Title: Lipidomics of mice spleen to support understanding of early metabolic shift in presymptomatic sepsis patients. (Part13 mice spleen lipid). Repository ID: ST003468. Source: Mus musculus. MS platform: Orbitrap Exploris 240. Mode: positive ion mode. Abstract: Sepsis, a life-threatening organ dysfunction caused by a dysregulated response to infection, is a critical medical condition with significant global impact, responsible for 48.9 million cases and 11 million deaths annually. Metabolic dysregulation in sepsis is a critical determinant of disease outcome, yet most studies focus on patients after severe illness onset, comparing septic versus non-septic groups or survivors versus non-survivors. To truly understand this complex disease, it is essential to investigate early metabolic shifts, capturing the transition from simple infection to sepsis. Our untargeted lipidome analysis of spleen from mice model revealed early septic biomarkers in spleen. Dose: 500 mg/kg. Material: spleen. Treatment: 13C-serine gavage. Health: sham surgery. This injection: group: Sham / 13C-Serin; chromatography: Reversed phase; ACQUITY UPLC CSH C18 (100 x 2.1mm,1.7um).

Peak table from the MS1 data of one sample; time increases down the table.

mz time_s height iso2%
770.510 498 1.8e6 -
786.477 498 6.0e5 -
781.187 498 2.1e5 65
743.195 499 6.5e5 20
371.241 499 4.0e5 -
910.218 499 7.4e5 -
832.295 499 2.1e5 -
546.486 500 2.2e5 -
524.504 501 4.6e5 -
792.493 501 3.7e5 -
941.230 501 2.2e5 61
940.230 501 2.2e5 -
912.215 501 6.3e5 37
966.293 501 3.1e5 -
506.493 501 2.5e5 -
968.266 501 2.4e5 -
700.235 502 1.4e6 41
860.617 502 5.6e5 21
969.260 503 2.6e5 58
836.198 506 2.7e5 58
852.249 507 4.4e5 -
814.560 508 1.6e6 18
638.270 508 1.5e6 36
792.553 508 7.7e5 -
778.538 508 4.5e5 -
838.560 509 6.4e5 21
764.521 510 2.3e5 -
796.528 511 2.9e5 -
844.622 513 2.2e5 21
596.169 514 1.8e6 38
822.600 516 5.4e5 17
779.615 517 4.0e5 12
724.528 518 4.1e5 -
282.905 519 2.4e5 -
214.918 520 2.1e5 -
954.154 521 1.9e6 82
790.572 521 7.8e5 -
742.575 521 6.4e5 -
996.201 521 4.3e5 80
983.186 521 1.2e6 50
982.185 521 1.2e6 -
1010.216 521 7.8e5 92
880.262 521 2.9e5 72
875.183 522 3.2e5 80
288.922 522 2.4e5 -
750.544 523 1.8e6 16
910.218 523 5.0e5 68
1074.288 523 2.3e5 97
975.082 523 2.1e5 -
700.235 524 1.0e6 49
852.231 524 3.5e5 65
711.566 527 5.4e5 -
736.577 529 4.6e5 -
772.585 529 2.3e6 15
760.200 530 3.0e5 43
712.570 530 2.1e5 -
932.623 531 4.0e5 -
878.560 531 2.4e5 -
766.538 532 9.1e5 -
742.538 533 9.6e5 -
777.563 534 5.4e5 -
800.559 534 5.1e5 -
816.588 536 2.0e6 -
1164.230 536 4.9e5 -
1146.215 536 2.3e5 100
831.466 537 2.3e5 -
797.616 537 1.8e6 -
1160.232 537 1.1e6 102
1104.171 538 2.4e6 104
768.494 538 5.7e5 13
1165.229 538 2.8e5 -
886.632 539 2.2e6 20
832.584 539 1.7e6 -
1448.048 539 1.1e6 47
762.476 539 9.8e5 19
1133.202 539 6.4e5 61
830.462 539 5.3e5 -
1132.201 539 5.0e5 -
236.168 539 2.5e5 -
849.561 539 2.3e5 -
727.537 541 1.2e6 -
848.557 541 4.6e5 -
892.433 541 2.4e5 -
753.585 541 1.1e6 15
833.587 541 1.1e6 -
766.573 541 9.3e5 -
982.312 541 7.4e5 76
371.240 541 5.9e5 -
810.700 541 2.4e5 -
808.480 542 3.6e5 -
1049.201 542 2.5e5 -
872.556 543 6.1e5 -
1072.233 543 2.1e5 -
927.251 544 2.0e6 -
891.212 544 1.4e6 84
929.247 544 9.2e5 19
954.282 544 7.8e5 89
969.298 544 4.3e5 -
1101.267 544 3.1e5 -
1073.235 544 2.3e5 -
452.395 544 2.3e5 -
856.583 544 1.9e6 22
1044.203 544 1.4e6 -
909.228 544 4.6e5 -
968.295 544 3.4e5 -
912.222 544 3.2e5 -
801.161 544 3.0e5 -
806.568 544 2.4e5 -
852.248 544 2.2e5 -
1475.068 544 2.1e5 -
714.250 545 9.8e5 57
1460.095 545 4.2e5 -
1102.266 545 3.7e5 -
793.625 545 3.2e5 -
928.249 546 1.4e6 -
1047.201 546 9.0e5 -
792.553 546 7.5e5 -
798.603 546 6.8e5 -
1458.089 547 8.6e5 -
822.537 547 3.9e5 -
854.517 547 3.8e5 -
754.541 548 2.1e6 -
860.616 548 2.0e6 -
1046.205 548 1.5e6 -
793.555 548 5.1e5 -
910.221 548 4.9e5 -
820.529 548 3.7e5 -
823.634 548 3.0e5 -
825.544 548 8.4e5 -
808.662 548 4.6e5 -
283.175 548 3.3e5 -
1484.104 549 1.8e6 49
1120.323 549 9.0e5 -
735.461 549 8.9e5 -
768.553 549 8.7e5 -
1480.121 549 7.4e5 -
788.040 549 6.7e5 -
751.591 549 3.4e5 -
894.549 549 2.6e5 -
1490.115 550 8.7e5 -
386.762 550 8.0e5 -
1112.339 550 7.2e5 -
1487.607 550 4.5e5 -
961.528 550 4.5e5 -
1162.809 550 4.5e5 -
1123.333 550 4.5e5 -
1154.319 550 4.4e5 -
814.512 550 4.3e5 -
1185.811 550 3.7e5 -
887.510 550 3.3e5 -
761.533 550 3.3e5 -
1128.315 550 3.0e5 -
228.105 550 2.3e5 -
745.559 550 1.8e6 -
757.052 550 1.4e6 -
203.086 550 1.1e6 -
819.524 550 8.4e5 -
793.625 550 4.7e5 -
735.437 550 4.4e5 -
816.510 550 4.0e5 -
919.525 550 3.5e5 -
803.549 550 3.4e5 -
861.619 551 1.2e6 -
1146.329 551 8.4e5 -
841.528 551 7.5e5 -
893.541 551 7.2e5 -
787.539 551 7.1e5 -
739.586 551 5.9e5 -
1479.624 551 5.7e5 -
451.740 551 4.2e5 -
227.449 551 3.4e5 -
870.483 551 3.1e5 -
754.046 552 1.4e6 -
824.542 552 1.1e6 -
842.580 552 1.0e6 -
886.512 552 6.2e5 -
792.625 552 3.8e5 -
948.480 552 3.7e5 -
818.524 552 2.0e6 -
807.660 552 7.0e5 -
890.530 552 6.7e5 68
762.544 552 4.6e5 -
780.555 552 4.2e5 -
808.495 552 3.2e5 -
222.113 552 3.0e5 -
918.524 553 6.3e5 -
546.488 554 9.3e5 -
843.583 554 4.4e5 -
823.634 554 2.6e5 -
490.425 554 1.3e6 -
792.588 554 6.3e5 -
473.399 555 8.0e5 -
595.246 555 4.7e5 -
858.600 555 3.3e5 -
594.243 556 7.4e5 -
532.473 556 4.5e5 -
547.493 556 3.7e5 -
518.458 556 5.1e5 -
895.186 556 4.2e5 -
596.244 556 3.0e5 -
